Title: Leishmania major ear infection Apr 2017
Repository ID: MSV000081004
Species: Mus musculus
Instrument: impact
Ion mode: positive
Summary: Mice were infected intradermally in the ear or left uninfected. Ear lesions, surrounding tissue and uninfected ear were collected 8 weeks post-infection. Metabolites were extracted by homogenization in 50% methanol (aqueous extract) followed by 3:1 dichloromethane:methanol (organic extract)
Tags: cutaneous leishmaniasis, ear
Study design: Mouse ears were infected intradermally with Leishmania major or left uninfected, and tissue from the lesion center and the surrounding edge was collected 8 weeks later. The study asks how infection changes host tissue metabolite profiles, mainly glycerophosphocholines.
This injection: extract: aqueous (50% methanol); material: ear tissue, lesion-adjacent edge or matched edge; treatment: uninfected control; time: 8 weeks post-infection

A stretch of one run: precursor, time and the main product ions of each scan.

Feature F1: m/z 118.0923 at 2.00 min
mz_values: [118.093, 115.013, 104.003, 103.062, 97.035, 97.001, 94.998, 91.058, 85.967, 84.965, 78.994]
intensity_values: [57, 7, 100, 4, 9, 20, 36, 5, 9, 6, 13]

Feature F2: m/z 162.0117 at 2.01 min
mz_values: [152.958, 147.010, 142.991, 134.946, 133.986, 133.043, 132.017, 124.980, 117.956, 114.008, 105.998, 104.994, 104.003, 102.976, 97.003, 95.084, 93.029, 85.991, 84.966, 84.022, 79.003, 78.992]
intensity_values: [12, 8, 100, 9, 27, 6, 10, 11, 6, 8, 6, 6, 41, 20, 19, 6, 9, 6, 21, 6, 10, 12]

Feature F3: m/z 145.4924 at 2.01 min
mz_values: [143.987, 142.990, 134.948, 133.984, 133.942, 124.978, 120.985, 117.069, 108.950, 106.969, 104.000, 103.980, 102.978, 98.992, 97.001, 84.966]
intensity_values: [5, 100, 4, 28, 4, 22, 3, 4, 3, 4, 5, 3, 6, 4, 14, 9]

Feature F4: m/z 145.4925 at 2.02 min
mz_values: [143.989, 142.989, 134.947, 133.985, 124.981, 115.976, 104.003, 97.000, 84.968]
intensity_values: [10, 100, 5, 21, 8, 4, 8, 6, 17]

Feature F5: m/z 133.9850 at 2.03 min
mz_values: [133.986, 125.981, 125.167, 125.007, 124.982, 118.072, 116.959, 115.944, 106.993, 106.971, 105.080, 103.999, 97.003, 92.958, 87.052, 86.998, 86.964, 78.994]
intensity_values: [100, 5, 6, 4, 28, 4, 5, 5, 4, 7, 3, 26, 15, 5, 4, 5, 5, 5]

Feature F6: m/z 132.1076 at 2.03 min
mz_values: [124.984, 120.974, 113.009, 106.072, 104.915, 104.004, 102.976, 97.000, 93.030, 88.961, 86.104, 84.965, 78.994]
intensity_values: [23, 10, 10, 9, 9, 45, 30, 12, 7, 7, 34, 100, 11]

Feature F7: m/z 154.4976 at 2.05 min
mz_values: [152.958, 147.025, 142.990, 134.947, 134.933, 134.171, 133.986, 133.958, 131.953, 126.989, 125.968, 116.947, 115.972, 109.961, 108.090, 108.010, 105.010, 104.002, 97.013, 95.016, 94.996, 84.969]
intensity_values: [6, 8, 100, 7, 5, 19, 58, 10, 6, 9, 7, 9, 13, 5, 6, 8, 10, 14, 6, 7, 8, 8]

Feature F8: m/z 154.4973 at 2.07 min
mz_values: [152.957, 151.996, 150.980, 142.988, 141.020, 136.946, 135.002, 134.947, 133.984, 127.123, 124.979, 115.977, 115.009, 113.008, 110.980, 110.072, 105.002, 104.056, 104.002, 99.011, 97.002, 81.080]
intensity_values: [14, 9, 7, 100, 10, 6, 5, 14, 57, 6, 7, 10, 6, 9, 6, 5, 9, 5, 8, 12, 28, 6]

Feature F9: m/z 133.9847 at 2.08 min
mz_values: [133.983, 125.009, 124.982, 123.010, 116.937, 115.972, 113.006, 108.886, 107.967, 106.968, 106.067, 105.011, 104.004, 100.950, 98.000, 97.015, 97.000, 95.000, 88.961, 78.982, 76.988]
intensity_values: [100, 7, 33, 6, 14, 14, 6, 3, 7, 11, 6, 4, 16, 6, 6, 7, 4, 7, 4, 7, 14]

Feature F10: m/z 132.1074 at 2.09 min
mz_values: [128.948, 126.858, 124.916, 123.010, 120.990, 115.974, 113.969, 106.974, 106.067, 105.999, 105.008, 104.002, 102.978, 100.946, 95.054, 94.998, 93.039, 88.960, 86.104, 84.968, 84.947, 79.003]
intensity_values: [3, 5, 9, 8, 13, 18, 4, 7, 5, 5, 3, 34, 11, 4, 5, 15, 4, 4, 15, 100, 6, 5]

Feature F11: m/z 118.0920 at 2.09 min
mz_values: [118.092, 115.008, 113.006, 107.010, 104.995, 104.002, 96.997, 96.003, 94.997, 90.984, 90.953, 85.993, 81.988, 78.997, 74.982]
intensity_values: [24, 3, 13, 5, 5, 100, 9, 8, 30, 5, 5, 17, 4, 6, 6]

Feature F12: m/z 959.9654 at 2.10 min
mz_values: [959.963, 957.973, 921.992, 884.011, 872.066, 868.640, 809.151, 789.984, 779.600, 754.633, 746.942, 677.956, 600.763, 580.915, 563.965, 451.910, 317.921, 291.958, 250.917, 248.915, 247.927, 245.943]
intensity_values: [100, 10, 23, 9, 10, 13, 12, 20, 10, 12, 10, 10, 8, 13, 8, 9, 9, 11, 15, 11, 15, 13]

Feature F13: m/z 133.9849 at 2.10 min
mz_values: [133.986, 124.979, 116.937, 115.976, 115.045, 108.881, 108.006, 107.011, 106.972, 104.916, 104.003, 97.013, 97.000, 94.998, 90.953, 88.961, 79.006]
intensity_values: [100, 26, 19, 17, 5, 5, 8, 5, 19, 4, 8, 10, 16, 7, 3, 5, 9]

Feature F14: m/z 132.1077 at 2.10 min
mz_values: [125.014, 124.979, 121.928, 120.986, 106.970, 104.002, 102.978, 97.003, 95.002, 92.909, 86.099, 85.972, 84.967, 79.001, 78.025, 76.986]
intensity_values: [4, 18, 4, 4, 5, 30, 14, 5, 5, 5, 14, 6, 100, 5, 5, 7]

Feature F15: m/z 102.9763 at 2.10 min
mz_values: [102.977, 84.967]
intensity_values: [20, 100]

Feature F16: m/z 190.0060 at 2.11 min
mz_values: [176.988, 160.913, 155.041, 152.951, 148.970, 140.988, 139.984, 134.947, 133.994, 125.989, 121.975, 120.985, 116.955, 113.972, 111.016, 108.089, 102.977, 102.963, 92.953, 90.953, 85.970, 84.967]
intensity_values: [15, 11, 23, 13, 10, 9, 8, 8, 8, 7, 13, 18, 10, 8, 8, 6, 23, 7, 8, 26, 8, 100]

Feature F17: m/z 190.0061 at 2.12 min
mz_values: [170.970, 167.966, 165.007, 164.986, 161.012, 152.959, 140.971, 136.935, 134.952, 133.955, 133.017, 125.990, 113.028, 102.976, 100.997, 98.974, 90.962, 89.947, 84.966, 84.087, 80.027, 74.965]
intensity_values: [10, 5, 7, 8, 5, 5, 9, 13, 7, 8, 6, 6, 6, 25, 10, 8, 9, 5, 100, 7, 7, 9]

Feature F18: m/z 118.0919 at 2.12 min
mz_values: [118.092, 113.004, 108.966, 105.000, 104.003, 97.035, 97.015, 97.002, 96.972, 94.997, 85.991, 78.993, 76.986]
intensity_values: [25, 21, 5, 18, 100, 6, 10, 8, 7, 77, 8, 15, 6]

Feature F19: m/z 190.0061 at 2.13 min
mz_values: [184.939, 170.967, 168.932, 158.981, 136.944, 134.943, 131.966, 125.998, 125.008, 124.979, 123.019, 121.974, 120.985, 120.081, 119.072, 117.003, 116.974, 102.976, 102.957, 100.995, 95.091, 84.966]
intensity_values: [4, 3, 10, 6, 3, 4, 3, 5, 6, 4, 4, 8, 4, 4, 4, 4, 3, 17, 4, 3, 4, 100]

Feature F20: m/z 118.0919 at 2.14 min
mz_values: [118.092, 115.014, 113.010, 106.017, 104.003, 103.062, 102.973, 99.064, 97.005, 94.998, 93.960, 92.051, 90.953]
intensity_values: [21, 9, 6, 7, 100, 10, 6, 5, 7, 19, 6, 4, 6]

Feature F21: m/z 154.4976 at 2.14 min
mz_values: [152.964, 151.993, 147.002, 144.952, 142.989, 135.946, 134.998, 134.949, 133.984, 125.996, 125.024, 124.979, 113.998, 110.984, 107.001, 104.998, 104.001, 99.008, 93.031, 82.063, 79.986, 78.991]
intensity_values: [7, 7, 8, 8, 100, 8, 6, 14, 60, 6, 8, 11, 7, 6, 6, 8, 23, 7, 9, 6, 6, 8]

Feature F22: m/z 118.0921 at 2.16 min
mz_values: [115.013, 113.012, 104.003, 97.002, 94.999, 94.983, 85.993, 81.951, 78.992, 77.993, 74.983]
intensity_values: [9, 14, 100, 30, 11, 6, 10, 4, 4, 7, 3]

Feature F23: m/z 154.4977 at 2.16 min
mz_values: [152.957, 142.989, 136.943, 134.994, 134.947, 134.143, 133.985, 133.961, 132.964, 128.991, 125.981, 124.980, 119.027, 116.936, 106.970, 104.001, 103.983, 97.011, 95.031, 94.999, 89.044, 79.006]
intensity_values: [13, 100, 9, 5, 9, 7, 28, 5, 4, 4, 5, 6, 4, 6, 9, 13, 5, 6, 4, 20, 5, 5]

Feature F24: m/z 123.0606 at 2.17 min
mz_values: [123.062, 115.974, 113.009, 108.008, 106.016, 105.991, 105.079, 104.007, 102.979, 99.013, 97.009, 96.051, 95.056, 86.969, 84.967, 84.022, 81.061, 80.057, 79.005, 78.042, 74.983]
intensity_values: [100, 5, 4, 7, 4, 5, 6, 5, 3, 7, 12, 33, 4, 5, 3, 5, 11, 90, 4, 10, 5]

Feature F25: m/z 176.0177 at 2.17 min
mz_values: [172.972, 170.971, 158.975, 156.963, 149.018, 146.966, 144.986, 139.974, 139.956, 138.958, 134.943, 130.982, 126.007, 125.009, 120.032, 116.973, 114.975, 106.994, 97.011, 95.013, 90.953, 84.966]
intensity_values: [8, 13, 9, 36, 7, 5, 7, 6, 8, 14, 7, 7, 5, 16, 7, 6, 5, 9, 16, 6, 12, 100]

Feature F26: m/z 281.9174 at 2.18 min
mz_values: [281.917, 279.924, 269.922, 265.910, 263.908, 255.889, 245.900, 230.933, 229.919, 227.881, 226.921, 222.944, 208.986, 207.111, 203.917, 201.929, 185.937, 176.989, 172.082, 161.028, 107.094, 84.090]
intensity_values: [22, 11, 12, 21, 100, 15, 45, 13, 11, 21, 11, 11, 15, 11, 19, 18, 15, 12, 12, 13, 11, 11]

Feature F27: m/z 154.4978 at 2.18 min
mz_values: [152.959, 151.993, 147.000, 143.990, 142.990, 137.032, 136.947, 134.948, 133.985, 133.962, 120.985, 110.977, 108.087, 106.969, 104.005, 99.054, 99.014, 96.999, 96.088, 93.031, 89.000, 82.014]
intensity_values: [7, 12, 5, 4, 100, 5, 5, 9, 22, 8, 4, 4, 5, 6, 17, 9, 5, 4, 6, 7, 4, 5]

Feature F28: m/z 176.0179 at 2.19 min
mz_values: [172.953, 170.965, 163.966, 156.974, 156.948, 152.956, 143.988, 139.960, 138.995, 138.968, 134.948, 132.969, 131.003, 125.023, 122.953, 117.057, 112.973, 104.003, 102.978, 97.006, 88.959, 84.968]
intensity_values: [18, 65, 25, 76, 19, 27, 20, 18, 21, 40, 25, 26, 18, 26, 19, 23, 17, 22, 59, 28, 40, 100]

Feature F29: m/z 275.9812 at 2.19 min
mz_values: [275.978, 266.952, 258.970, 252.968, 239.937, 236.954, 235.955, 234.957, 230.927, 228.992, 218.950, 216.970, 216.944, 200.939, 198.934, 194.963, 190.963, 186.937, 172.972, 170.967, 162.943, 84.968]
intensity_values: [8, 10, 7, 39, 6, 7, 11, 100, 7, 7, 10, 6, 24, 7, 14, 7, 6, 8, 7, 21, 6, 19]

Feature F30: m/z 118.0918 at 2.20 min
mz_values: [118.092, 115.010, 113.008, 108.962, 104.059, 104.003, 103.968, 97.003, 95.994, 94.998, 85.994, 76.987]
intensity_values: [18, 4, 5, 3, 3, 100, 5, 13, 5, 27, 4, 5]

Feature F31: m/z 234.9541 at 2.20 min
mz_values: [234.954, 217.940, 216.939, 214.029, 203.941, 198.935, 186.947, 183.974, 181.049, 170.942, 168.934, 156.054, 152.932, 140.051, 137.016, 133.986, 120.086, 119.015, 109.112, 102.972, 84.966, 81.968]
intensity_values: [100, 9, 22, 6, 16, 7, 12, 6, 6, 12, 17, 7, 6, 10, 6, 6, 6, 8, 7, 6, 28, 6]

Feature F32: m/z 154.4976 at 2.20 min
mz_values: [152.956, 151.990, 146.030, 142.992, 138.132, 136.952, 133.984, 132.995, 130.979, 130.026, 123.022, 118.929, 118.040, 115.013, 114.003, 113.028, 113.010, 107.952, 104.002, 97.998, 97.002, 94.999]
intensity_values: [19, 15, 17, 100, 11, 14, 86, 16, 15, 15, 14, 10, 14, 15, 12, 11, 16, 11, 33, 14, 11, 15]

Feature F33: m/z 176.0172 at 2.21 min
mz_values: [170.972, 166.975, 156.971, 152.954, 143.016, 142.990, 140.971, 138.996, 138.963, 136.105, 134.998, 131.052, 130.101, 130.054, 128.958, 125.007, 124.971, 121.041, 116.983, 84.966, 79.005, 78.993]
intensity_values: [12, 13, 41, 17, 11, 14, 13, 18, 38, 15, 12, 11, 19, 13, 11, 25, 16, 12, 23, 100, 22, 15]

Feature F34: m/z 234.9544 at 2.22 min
mz_values: [234.952, 225.053, 219.939, 216.939, 212.969, 211.934, 206.943, 204.951, 203.948, 201.927, 199.933, 197.973, 183.053, 171.965, 158.995, 152.958, 144.020, 118.077, 102.976, 96.978, 84.969, 84.087]
intensity_values: [100, 8, 13, 17, 14, 7, 6, 16, 7, 10, 6, 8, 10, 7, 10, 6, 6, 6, 7, 6, 10, 6]

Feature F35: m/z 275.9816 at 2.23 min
mz_values: [269.933, 261.871, 254.960, 252.965, 236.955, 235.956, 234.954, 233.968, 216.946, 211.118, 206.982, 203.943, 202.920, 201.947, 198.932, 188.972, 170.967, 152.957, 138.995, 135.966, 102.979, 84.965]
intensity_values: [4, 5, 5, 25, 7, 14, 100, 6, 11, 6, 5, 5, 4, 6, 8, 5, 6, 8, 5, 4, 5, 6]

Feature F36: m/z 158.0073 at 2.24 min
mz_values: [152.960, 152.001, 143.989, 142.989, 138.956, 134.978, 133.984, 125.008, 124.980, 116.979, 115.973, 115.020, 108.967, 106.998, 104.001, 103.009, 97.014, 90.954, 81.020, 79.005, 75.037, 74.939]
intensity_values: [11, 7, 8, 100, 8, 6, 25, 40, 13, 6, 6, 7, 6, 32, 7, 6, 89, 16, 9, 80, 6, 9]

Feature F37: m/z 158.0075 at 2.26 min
mz_values: [153.956, 152.987, 151.993, 143.991, 142.990, 134.987, 134.950, 133.984, 125.008, 124.978, 116.992, 116.978, 114.974, 108.969, 107.959, 107.001, 104.002, 97.013, 90.953, 83.055, 79.002, 74.959]
intensity_values: [10, 13, 12, 13, 100, 10, 14, 55, 28, 19, 10, 11, 18, 10, 21, 20, 12, 52, 11, 20, 37, 9]

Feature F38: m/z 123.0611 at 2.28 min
mz_values: [123.060, 105.075, 105.048, 97.000, 96.054, 95.067, 95.000, 82.050, 80.057, 79.046, 79.005, 78.041, 77.047, 77.012]
intensity_values: [100, 4, 8, 5, 4, 5, 6, 7, 58, 6, 6, 10, 6, 5]

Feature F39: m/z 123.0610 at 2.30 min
mz_values: [123.060, 117.962, 108.965, 106.025, 105.039, 101.015, 99.957, 99.007, 97.012, 96.051, 90.957, 88.027, 86.027, 82.056, 81.114, 81.061, 80.057, 79.058, 79.026, 78.041]
intensity_values: [100, 3, 6, 7, 7, 7, 17, 7, 7, 33, 13, 6, 11, 8, 3, 21, 69, 7, 9, 21]

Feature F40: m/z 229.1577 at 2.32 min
mz_values: [229.160, 198.994, 183.117, 181.951, 176.997, 161.044, 159.975, 152.058, 149.005, 138.100, 129.108, 124.050, 122.982, 119.012, 116.077, 115.101, 110.985, 86.103, 85.035, 84.965, 84.088, 84.051]
intensity_values: [35, 9, 16, 12, 13, 20, 12, 10, 9, 9, 12, 8, 8, 9, 81, 10, 10, 100, 12, 15, 19, 98]

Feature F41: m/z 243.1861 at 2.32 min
mz_values: [230.935, 197.125, 185.102, 175.123, 150.132, 144.024, 135.947, 129.104, 128.114, 126.016, 123.122, 110.095, 110.078, 102.098, 95.092, 88.079, 86.103, 85.092, 85.035, 84.088, 81.077, 80.057]
intensity_values: [7, 5, 5, 8, 11, 7, 6, 7, 23, 7, 31, 7, 12, 100, 14, 7, 15, 7, 82, 66, 44, 7]

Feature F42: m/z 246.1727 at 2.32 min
mz_values: [246.176, 234.954, 219.023, 202.072, 187.098, 184.044, 174.072, 154.945, 148.087, 144.103, 140.149, 129.080, 124.137, 120.084, 110.077, 105.052, 91.061, 86.103, 86.093, 85.036, 84.087, 80.058]
intensity_values: [22, 5, 4, 4, 5, 4, 4, 4, 6, 9, 4, 4, 5, 15, 4, 4, 4, 4, 4, 100, 16, 4]

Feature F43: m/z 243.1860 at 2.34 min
mz_values: [243.186, 220.986, 212.013, 188.987, 183.152, 182.135, 175.121, 172.984, 160.053, 129.112, 128.112, 124.090, 123.123, 110.078, 102.098, 101.028, 86.103, 85.092, 85.036, 84.089, 81.078, 81.055]
intensity_values: [12, 6, 6, 7, 6, 6, 10, 6, 8, 10, 6, 6, 21, 21, 77, 6, 32, 6, 100, 37, 75, 7]

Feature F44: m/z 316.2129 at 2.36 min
mz_values: [316.217, 269.930, 215.143, 181.019, 157.110, 143.032, 132.048, 128.111, 123.129, 120.086, 115.046, 106.908, 103.099, 102.097, 96.052, 95.093, 87.049, 86.102, 84.088, 84.050, 83.068, 81.077]
intensity_values: [20, 7, 9, 8, 8, 8, 8, 17, 12, 11, 17, 7, 7, 100, 7, 8, 9, 42, 84, 12, 10, 37]

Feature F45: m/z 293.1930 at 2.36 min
mz_values: [246.185, 241.137, 223.156, 202.109, 145.058, 136.083, 132.108, 123.123, 123.085, 120.087, 110.074, 107.057, 102.102, 99.050, 94.073, 93.051, 91.062, 86.103, 84.088, 84.052, 83.070, 81.077]
intensity_values: [17, 15, 17, 34, 27, 48, 18, 29, 18, 93, 40, 20, 35, 16, 15, 15, 18, 52, 69, 100, 29, 51]

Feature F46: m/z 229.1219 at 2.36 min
mz_values: [197.107, 181.956, 177.002, 172.990, 163.942, 162.061, 160.040, 154.069, 153.031, 149.993, 146.960, 140.967, 135.001, 129.107, 116.076, 112.047, 110.076, 103.062, 93.053, 86.103, 84.088, 84.051]
intensity_values: [11, 20, 13, 11, 14, 14, 12, 18, 12, 16, 12, 15, 14, 31, 40, 13, 19, 24, 11, 45, 18, 100]

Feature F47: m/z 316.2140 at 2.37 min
mz_values: [316.216, 226.100, 216.066, 184.172, 183.126, 129.108, 128.113, 123.123, 120.085, 115.045, 110.078, 103.099, 102.098, 95.092, 95.075, 91.062, 87.050, 86.104, 85.093, 84.087, 81.076, 79.061]
intensity_values: [30, 4, 3, 5, 3, 6, 6, 12, 12, 10, 8, 8, 100, 5, 5, 4, 12, 8, 5, 52, 41, 4]

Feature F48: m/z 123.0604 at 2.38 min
mz_values: [123.061, 120.031, 117.964, 113.008, 103.062, 99.952, 99.936, 97.034, 96.049, 80.057, 79.005]
intensity_values: [100, 6, 6, 6, 4, 6, 6, 6, 26, 85, 8]

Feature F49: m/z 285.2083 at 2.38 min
mz_values: [283.184, 261.913, 254.142, 245.178, 244.170, 223.029, 183.192, 176.027, 174.051, 172.078, 147.114, 145.093, 129.106, 120.086, 110.078, 108.085, 106.059, 86.104, 86.066, 85.092, 84.966, 84.087]
intensity_values: [10, 13, 12, 12, 35, 12, 10, 14, 11, 12, 14, 13, 21, 12, 56, 12, 10, 42, 15, 17, 18, 100]

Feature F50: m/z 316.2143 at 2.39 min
mz_values: [316.214, 128.112, 123.122, 120.089, 115.045, 110.077, 103.099, 102.098, 96.094, 87.052, 86.103, 84.088, 81.077, 79.060]
intensity_values: [16, 4, 15, 3, 7, 7, 4, 100, 4, 4, 8, 40, 44, 4]

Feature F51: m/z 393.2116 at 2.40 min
mz_values: [393.211, 254.037, 234.095, 201.127, 201.101, 174.049, 159.095, 140.086, 130.091, 129.107, 127.096, 120.086, 112.096, 110.078, 104.060, 96.088, 91.061, 87.105, 86.103, 85.094, 84.088, 84.052]
intensity_values: [100, 4, 3, 5, 3, 4, 3, 3, 5, 14, 4, 24, 4, 20, 6, 3, 5, 4, 23, 5, 36, 8]

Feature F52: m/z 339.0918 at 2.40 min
mz_values: [188.073, 186.058, 165.080, 164.075, 163.064, 162.059, 146.063, 144.048, 129.109, 122.063, 120.087, 116.056, 113.030, 110.078, 101.027, 86.103, 85.035, 84.087, 83.019]
intensity_values: [4, 5, 4, 40, 9, 100, 3, 10, 4, 4, 4, 6, 9, 5, 5, 8, 16, 10, 4]

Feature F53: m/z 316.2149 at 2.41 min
mz_values: [316.213, 297.155, 170.063, 142.022, 129.109, 128.987, 128.112, 123.121, 120.084, 115.045, 110.077, 104.098, 103.100, 102.097, 95.093, 87.053, 86.102, 85.090, 84.088, 82.083, 81.078, 79.060]
intensity_values: [31, 4, 4, 5, 4, 4, 8, 19, 4, 16, 9, 4, 4, 100, 8, 5, 12, 6, 65, 4, 58, 4]

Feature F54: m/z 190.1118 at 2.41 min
mz_values: [187.076, 183.018, 177.049, 177.030, 162.060, 160.056, 148.116, 146.062, 145.095, 144.107, 140.973, 134.968, 132.049, 124.048, 121.054, 119.077, 116.055, 106.072, 105.971, 101.046, 98.108, 80.951]
intensity_values: [22, 12, 10, 10, 100, 19, 9, 9, 9, 29, 10, 10, 12, 9, 13, 10, 12, 15, 12, 9, 14, 10]

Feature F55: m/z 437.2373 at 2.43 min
mz_values: [437.235, 292.210, 260.132, 254.156, 254.011, 185.099, 167.087, 147.050, 146.066, 132.087, 129.108, 120.085, 115.093, 110.077, 105.076, 104.060, 103.064, 95.071, 86.103, 84.088, 84.051, 82.073]
intensity_values: [100, 3, 3, 3, 3, 5, 3, 5, 3, 6, 17, 18, 3, 12, 3, 4, 6, 4, 18, 30, 12, 4]

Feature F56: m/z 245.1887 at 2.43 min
mz_values: [234.962, 220.042, 219.957, 203.115, 200.000, 187.108, 183.118, 130.081, 112.118, 91.059, 89.003, 87.107, 86.104, 85.095, 85.057, 85.036, 84.976, 84.089, 84.053, 83.068, 79.061, 76.048]
intensity_values: [6, 6, 5, 6, 6, 8, 6, 5, 6, 6, 6, 11, 41, 6, 7, 100, 6, 16, 14, 6, 7, 5]

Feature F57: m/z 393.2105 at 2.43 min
mz_values: [393.209, 313.086, 265.084, 217.073, 187.115, 185.099, 158.026, 151.099, 136.081, 129.107, 128.980, 126.057, 120.086, 111.080, 110.078, 103.062, 91.062, 86.103, 85.050, 84.087, 84.052, 76.033]
intensity_values: [100, 8, 7, 8, 9, 12, 7, 7, 9, 19, 8, 7, 46, 8, 25, 10, 21, 33, 10, 36, 19, 9]

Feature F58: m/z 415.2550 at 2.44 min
mz_values: [256.049, 254.034, 235.122, 202.111, 187.112, 185.108, 145.054, 143.122, 141.109, 130.055, 129.108, 123.122, 121.085, 120.086, 110.078, 99.049, 88.048, 87.058, 86.103, 84.088, 84.050, 81.077]
intensity_values: [21, 20, 13, 27, 15, 14, 62, 17, 13, 13, 60, 23, 12, 28, 25, 13, 14, 12, 60, 100, 50, 41]

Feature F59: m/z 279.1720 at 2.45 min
mz_values: [236.950, 235.089, 213.929, 212.068, 202.111, 186.939, 169.178, 139.114, 128.979, 121.094, 120.086, 117.062, 105.054, 103.062, 96.991, 95.092, 91.060, 88.031, 86.103, 84.089, 84.053, 81.078]
intensity_values: [5, 6, 9, 9, 5, 5, 5, 5, 8, 6, 100, 5, 5, 43, 12, 7, 10, 6, 39, 5, 11, 4]

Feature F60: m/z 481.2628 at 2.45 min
mz_values: [481.262, 479.034, 478.741, 255.150, 223.027, 203.066, 201.129, 191.089, 187.112, 185.102, 151.058, 129.108, 120.087, 111.066, 110.076, 107.055, 102.061, 87.105, 86.104, 84.088, 84.051, 76.028]
intensity_values: [100, 3, 3, 3, 4, 3, 3, 3, 3, 3, 3, 12, 8, 3, 11, 3, 5, 5, 26, 24, 14, 3]
